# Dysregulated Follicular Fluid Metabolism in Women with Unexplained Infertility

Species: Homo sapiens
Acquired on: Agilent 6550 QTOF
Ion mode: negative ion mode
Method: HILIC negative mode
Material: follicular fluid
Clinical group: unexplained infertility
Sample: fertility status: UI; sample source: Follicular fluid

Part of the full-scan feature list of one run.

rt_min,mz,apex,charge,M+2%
5.06,222.999,3.4e2,-,-
5.06,335.931,2.7e2,-,-
5.13,205.839,8.6e2,-,-
5.14,255.232,6.2e2,-,-
5.16,132.996,8.6e2,-,-
5.16,265.848,4.1e2,-,-
5.16,296.998,3.1e2,-,-
5.18,256.822,5.1e2,-,-
5.18,253.827,3.8e2,-,-
5.19,184.875,1.0e3,-,-
5.19,146.939,3.3e2,-,-
5.21,263.851,7.5e2,-,-
5.21,177.844,5.1e2,-,-
5.21,186.873,3.7e2,-,-
5.23,165.836,3.6e2,-,-
5.24,119.034,8.8e2,-,-
5.24,343.994,4.3e2,-,-
5.24,170.989,4.2e2,-,-
5.24,116.927,3.3e2,-,-
5.31,178.978,9.7e2,-,-
5.34,162.999,3.9e2,-,-
5.36,180.974,4.8e2,-,-
5.36,232.763,3.6e2,-,-
5.38,167.835,3.5e2,-,-
5.38,156.895,3.5e2,-,-
5.39,113.024,4.9e2,-,-
5.39,234.762,2.6e2,-,-
5.41,296.997,5.5e2,-,-
5.41,127.003,3.8e2,-,-
5.43,207.836,8.9e2,-,-
5.43,141.868,3.7e2,-,-
5.43,373.903,3.3e2,-,-
5.48,257.071,4.3e2,-,-
5.48,254.986,4.1e2,-,-
5.51,127.039,9.5e2,-,-
5.51,269.915,7.6e2,-,-
5.51,181.837,6.3e2,-,-
5.51,300.993,5.4e2,-,-
5.51,264.991,5.4e2,-,-
5.51,271.912,4.6e2,-,-
5.51,171.020,3.9e2,-,-
5.51,320.994,3.3e2,-,-
5.53,130.966,8.9e2,-,-
5.53,241.920,5.7e2,-,-
5.53,123.007,5.4e2,-,-
5.53,154.929,4.8e2,-,-
5.53,280.984,3.6e2,-,-
5.57,133.013,8.1e2,-,-
5.57,217.849,4.8e2,-,-
5.57,242.985,3.0e2,-,-
5.60,165.038,9.3e2,-,-
5.60,228.989,5.0e2,-,-
5.64,166.924,5.9e2,-,-
5.64,232.764,5.0e2,-,-
5.64,314.986,3.2e2,-,-
5.67,230.765,3.4e2,-,-
5.67,232.760,3.3e2,-,-
5.67,278.057,3.3e2,-,-
5.71,279.052,8.9e2,-,-
5.71,192.988,6.8e2,-,-
5.71,218.988,4.9e2,-,-
5.71,114.989,4.3e2,-,-
5.71,261.078,3.8e2,-,-
5.74,144.871,3.1e2,-,-
5.76,116.996,5.5e2,-,-
5.78,266.986,3.4e2,-,-
5.79,256.820,4.7e2,-,-
5.79,318.981,4.4e2,-,-
5.79,298.975,3.2e2,-,-
5.83,116.993,5.8e2,-,-
5.86,176.045,4.0e2,-,-
5.90,138.859,6.6e2,-,-
5.90,314.990,3.9e2,-,-
5.90,252.991,3.3e2,-,-
5.90,253.824,3.1e2,-,-
5.92,132.996,8.6e2,-,-
5.93,182.988,2.7e2,-,-
5.95,158.978,1.1e3,-,-
5.95,255.233,7.5e2,-,-
5.95,222.842,6.1e2,-,-
5.95,204.989,4.5e2,-,-
5.95,338.993,4.1e2,-,-
5.95,123.010,4.0e2,-,-
5.95,371.907,3.1e2,-,-
5.97,318.984,3.8e2,-,-
5.98,220.846,7.1e2,-,-
5.98,236.104,5.1e2,-,-
6.00,216.989,3.6e2,-,-
6.00,254.987,3.0e2,-,-
6.02,146.939,2.5e2,-,-
6.03,179.840,8.6e2,-,-
6.03,343.996,3.8e2,-,-
6.03,206.988,3.7e2,-,-
6.11,220.843,4.7e2,-,-
6.11,261.816,3.7e2,-,-
6.14,220.984,4.1e2,-,-
6.14,167.836,3.0e2,-,-
6.16,166.924,4.3e2,-,-
6.16,350.991,3.5e2,-,-
6.17,187.072,4.7e2,-,-
6.17,310.174,4.0e2,-,-
6.17,330.986,2.3e2,-,-
6.19,373.900,3.3e2,-,-
6.19,304.983,3.3e2,-,-
6.21,168.989,4.5e2,-,-
6.21,116.034,3.6e2,-,-
6.25,130.051,6.7e2,-,-
6.25,218.988,4.7e2,-,-
6.25,127.870,2.4e2,-,-
6.28,236.105,4.4e2,-,-
6.28,208.985,3.2e2,-,-
6.28,177.093,3.1e2,-,-
6.28,302.987,3.0e2,-,-
6.32,274.975,4.3e2,-,-
6.34,167.018,4.4e2,-,-
6.35,186.873,6.0e2,-,-
6.35,170.988,5.8e2,-,-
6.35,116.993,5.8e2,-,-
6.35,300.992,4.2e2,-,-
6.35,146.025,4.0e2,-,-
6.35,137.025,3.7e2,-,-
6.35,256.985,3.5e2,-,-
6.35,312.885,2.8e2,-,-
6.39,178.980,7.8e2,-,-
6.39,242.987,6.5e2,-,-
6.39,293.172,5.7e2,-,-
6.39,172.989,4.3e2,-,-
6.39,127.002,4.0e2,-,-
6.43,251.092,7.4e2,-,-
6.43,180.975,4.8e2,-,-
6.43,310.175,4.4e2,-,-
6.43,146.961,3.4e2,-,-
6.43,656.279,3.3e2,-,-
6.46,181.838,7.5e2,-,-
6.46,228.991,6.4e2,-,-
6.50,133.014,8.5e2,-,-
6.50,177.845,4.4e2,-,-
6.52,132.995,9.0e2,-,-
6.52,373.903,2.9e2,-,-
6.53,220.845,9.0e2,-,-
6.53,248.975,5.1e2,-,-
6.53,296.997,3.9e2,-,-
6.53,172.962,3.4e2,-,-
6.55,230.988,4.5e2,-,-
6.55,134.893,4.1e2,-,-
6.55,177.000,3.7e2,-,-
6.59,646.244,8.2e2,-,-
6.59,216.991,6.1e2,-,-
6.59,214.996,4.9e2,-,-
6.59,167.835,4.1e2,-,-
6.62,187.134,6.4e2,-,-
6.62,610.275,3.1e2,-,-
6.66,146.045,9.6e2,-,-
6.66,172.990,7.1e2,-,-
6.66,258.819,6.6e2,-,-
6.66,207.102,4.8e2,-,-
6.66,116.928,3.3e2,-,-
6.70,207.834,5.2e2,-,-
6.70,226.995,4.3e2,-,-
6.70,314.989,4.0e2,-,-
6.71,254.986,5.1e2,-,-
6.71,220.984,4.5e2,-,-
6.71,127.003,4.0e2,-,-
6.71,177.843,4.0e2,-,-
6.73,222.842,5.9e2,-,-
6.73,171.020,5.0e2,-,-
6.73,236.980,3.8e2,-,-
6.73,284.998,3.5e2,-,-
6.75,255.233,6.5e2,-,-
6.75,113.024,4.7e2,-,-
6.75,292.985,3.0e2,-,-
6.78,163.002,7.1e2,-,-
6.78,266.990,4.3e2,-,-
6.80,263.852,5.6e2,-,-
6.80,146.025,5.3e2,-,-
6.80,358.993,3.9e2,-,-
6.84,248.980,4.7e2,-,-
6.84,166.919,2.5e2,-,-
6.85,264.993,6.8e2,-,-
6.85,111.008,4.8e2,-,-
6.85,121.029,4.4e2,-,-
6.85,220.811,3.3e2,-,-
6.87,115.003,4.1e2,-,-
6.89,341.003,4.4e2,-,-
6.89,169.832,4.3e2,-,-
6.89,214.995,3.6e2,-,-
6.90,248.974,4.6e2,-,-
6.90,159.859,4.0e2,-,-
6.90,300.993,3.9e2,-,-
6.90,154.992,3.4e2,-,-
6.92,228.992,4.4e2,-,-
6.92,180.991,3.9e2,-,-
6.94,370.997,3.6e2,-,-
6.94,356.983,2.6e2,-,-
6.99,162.999,6.6e2,-,-
6.99,116.997,6.4e2,-,-
6.99,171.017,5.0e2,-,-
6.99,242.175,5.0e2,-,-
7.03,187.097,6.2e2,-,-
7.03,218.987,5.5e2,-,-
